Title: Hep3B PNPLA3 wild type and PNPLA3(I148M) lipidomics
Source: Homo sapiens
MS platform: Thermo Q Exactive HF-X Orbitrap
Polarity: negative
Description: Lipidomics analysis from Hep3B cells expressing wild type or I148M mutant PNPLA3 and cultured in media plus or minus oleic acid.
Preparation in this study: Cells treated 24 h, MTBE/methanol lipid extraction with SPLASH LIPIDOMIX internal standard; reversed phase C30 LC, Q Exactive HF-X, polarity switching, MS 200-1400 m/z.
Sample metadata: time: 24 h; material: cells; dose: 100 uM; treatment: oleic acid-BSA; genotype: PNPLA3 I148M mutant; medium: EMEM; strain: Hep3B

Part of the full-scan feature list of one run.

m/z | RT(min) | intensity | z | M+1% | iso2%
500.4386 | 19.12 | 9.9e4 | - | - | -
1489.9356 | 19.12 | 8.0e4 | 1 | 71 | -
916.7581 | 19.12 | 7.0e4 | 1 | 66 | -
699.4787 | 19.12 | 6.5e4 | 2 | 84 | -
773.6416 | 19.12 | 3.9e4 | - | - | -
712.4869 | 19.13 | 1.7e5 | - | - | -
1402.9727 | 19.13 | 1.7e5 | 1 | 26 | -
847.7597 | 19.13 | 5.4e4 | - | - | -
315.2539 | 19.13 | 4.2e4 | - | - | -
555.4983 | 19.15 | 3.3e5 | - | - | -
1515.9488 | 19.15 | 1.5e5 | 1 | 82 | 45
480.1635 | 19.15 | 6.2e4 | - | - | -
1651.9249 | 19.15 | 4.6e4 | 1 | 129 | -
243.1600 | 19.15 | 4.1e4 | - | - | -
1509.9302 | 19.15 | 4.0e4 | 1 | 92 | -
294.1792 | 19.16 | 6.4e4 | - | - | -
482.3358 | 19.16 | 4.1e4 | - | - | -
1583.9356 | 19.18 | 8.4e4 | 1 | 101 | -
457.3884 | 19.18 | 6.5e4 | - | - | -
486.4229 | 19.18 | 4.2e4 | - | - | -
525.4706 | 19.18 | 4.1e4 | - | - | -
712.9887 | 19.19 | 1.6e5 | - | - | -
639.5929 | 19.19 | 8.9e4 | - | - | -
221.1544 | 19.19 | 5.8e4 | - | - | -
625.5769 | 19.19 | 4.9e4 | - | - | -
462.3225 | 19.19 | 4.7e4 | - | - | -
511.4732 | 19.19 | 4.4e4 | - | - | -
667.6236 | 19.20 | 6.9e4 | - | - | -
687.4853 | 19.20 | 4.1e4 | - | - | -
587.4715 | 19.20 | 4.1e4 | - | - | -
290.8655 | 19.20 | 3.9e4 | - | - | -
1558.9262 | 19.20 | 3.8e4 | 1 | 59 | -
565.5564 | 19.22 | 2.5e5 | 1 | 43 | -
1541.9636 | 19.22 | 1.3e5 | 1 | 97 | -
713.4905 | 19.22 | 6.4e4 | - | - | -
716.6168 | 19.22 | 5.5e4 | - | - | -
300.9199 | 19.22 | 4.5e4 | - | - | -
1609.9503 | 19.23 | 8.6e4 | 1 | 102 | -
862.6851 | 19.23 | 8.1e4 | 1 | 80 | -
612.5638 | 19.23 | 7.8e4 | - | - | -
570.5176 | 19.23 | 4.1e4 | - | - | -
651.6301 | 19.23 | 3.9e4 | - | - | -
499.4354 | 19.25 | 2.6e5 | - | - | -
579.5722 | 19.25 | 1.9e5 | - | - | -
725.4948 | 19.25 | 1.9e5 | 2 | 65 | -
528.4698 | 19.25 | 1.5e5 | 1 | 24 | -
513.4514 | 19.25 | 9.8e4 | 1 | 43 | -
236.1052 | 19.25 | 8.9e4 | - | - | -
1387.9623 | 19.25 | 5.2e4 | - | - | -
313.2385 | 19.25 | 5.1e4 | - | - | -
213.9104 | 19.25 | 4.4e4 | - | - | -
1677.9372 | 19.25 | 4.3e4 | 1 | 102 | -
297.2434 | 19.25 | 4.1e4 | - | - | -
293.1759 | 19.26 | 3.2e5 | - | - | -
708.6886 | 19.26 | 6.4e4 | - | - | -
1294.1258 | 19.26 | 5.8e4 | 1 | 113 | -
597.5458 | 19.26 | 5.0e4 | - | - | -
723.6859 | 19.26 | 3.9e4 | - | - | -
695.6550 | 19.28 | 5.2e4 | - | - | -
569.5142 | 19.31 | 6.9e4 | - | - | -
583.5301 | 19.32 | 2.4e5 | - | - | -
1413.9800 | 19.34 | 1.5e5 | 1 | 82 | -
556.5013 | 19.35 | 1.5e5 | - | - | -
640.5952 | 19.35 | 4.7e4 | - | - | -
581.1381 | 19.35 | 4.1e4 | - | - | -
510.8812 | 19.37 | 4.4e4 | - | - | -
1439.9954 | 19.38 | 2.4e5 | 1 | 89 | 43
1479.0129 | 19.38 | 2.0e5 | - | - | -
504.9365 | 19.38 | 1.4e5 | - | - | -
248.8850 | 19.38 | 1.0e5 | - | - | -
485.4198 | 19.38 | 8.7e4 | - | - | -
582.8804 | 19.38 | 7.2e4 | - | - | -
478.1630 | 19.38 | 5.7e4 | - | - | -
297.0590 | 19.38 | 5.4e4 | - | - | -
848.7718 | 19.38 | 5.3e4 | - | - | -
498.9164 | 19.38 | 3.9e4 | - | - | -
606.9474 | 19.38 | 3.8e4 | - | - | -
249.0332 | 19.40 | 1.6e5 | - | - | -
514.8929 | 19.40 | 1.2e5 | - | - | -
248.9697 | 19.40 | 9.8e4 | - | - | -
538.9594 | 19.40 | 7.6e4 | - | - | -
348.9541 | 19.40 | 7.2e4 | - | - | -
822.7561 | 19.40 | 6.9e4 | 1 | 44 | -
436.8769 | 19.40 | 4.9e4 | - | - | -
1500.9949 | 19.40 | 4.6e4 | 1 | 120 | -
1461.9754 | 19.40 | 4.4e4 | 1 | 89 | -
386.9396 | 19.40 | 3.9e4 | - | - | -
536.8839 | 19.41 | 1.2e5 | - | - | -
588.8978 | 19.41 | 1.2e5 | - | - | -
468.8965 | 19.41 | 8.0e4 | - | - | -
333.9379 | 19.41 | 7.2e4 | - | - | -
556.8807 | 19.41 | 6.1e4 | - | - | -
248.9361 | 19.41 | 5.5e4 | - | - | -
430.9285 | 19.41 | 4.6e4 | - | - | -
1467.0149 | 19.41 | 4.6e4 | - | - | -
488.8937 | 19.41 | 4.5e4 | - | - | -
656.8850 | 19.43 | 8.4e4 | - | - | -
604.8718 | 19.43 | 4.5e4 | - | - | -
457.0776 | 19.44 | 4.1e4 | - | - | -
624.8682 | 19.44 | 4.1e4 | - | - | -
